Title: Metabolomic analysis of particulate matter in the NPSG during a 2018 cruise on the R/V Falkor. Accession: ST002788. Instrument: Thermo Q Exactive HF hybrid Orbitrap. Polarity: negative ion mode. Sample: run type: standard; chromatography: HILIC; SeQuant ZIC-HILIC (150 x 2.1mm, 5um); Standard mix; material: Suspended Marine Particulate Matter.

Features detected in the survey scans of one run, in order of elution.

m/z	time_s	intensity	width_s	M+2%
96.008	5	5.1e5	4	-
74.023	5	4.8e5	5	-
173.082	5	4.2e5	5	-
75.008	5	4.2e5	22	-
72.992	5	4.0e5	6	-
94.029	5	3.5e5	6	-
94.913	5	2.9e5	4	-
96.911	5	2.6e5	4	-
164.082	5	2.6e5	4	-
143.035	5	1.9e5	4	-
183.067	5	1.8e5	6	-
165.041	5	1.3e5	4	-
115.920	5	1.3e5	4	-
73.016	6	4.3e5	6	-
138.909	8	3.6e5	7	-
155.035	8	3.5e5	3	-
284.867	8	3.1e5	5	-
199.098	8	1.3e5	12	-
96.959	8	5.2e5	20	-
178.902	8	5.0e5	5	-
118.926	8	4.9e5	7	-
244.875	8	4.8e5	5	-
136.891	8	3.6e5	7	-
157.122	8	3.6e5	7	-
61.027	9	2.8e5	32	-
135.894	9	1.9e5	8	-
60.870	10	4.5e5	5	-
80.964	10	4.2e5	16	-
117.018	10	2.2e5	7	-
196.903	10	1.2e5	19	-
192.911	11	1.9e5	17	-
60.870	13	5.4e5	12	-
195.905	13	4.4e5	22	-
249.970	13	2.3e5	78	-
227.395	13	2.0e5	12	-
227.201	13	1.5e5	30	-
89.023	14	9.1e4	12	-
95.024	15	5.6e5	5	-
134.071	15	2.4e5	17	-
74.023	15	2.0e5	14	-
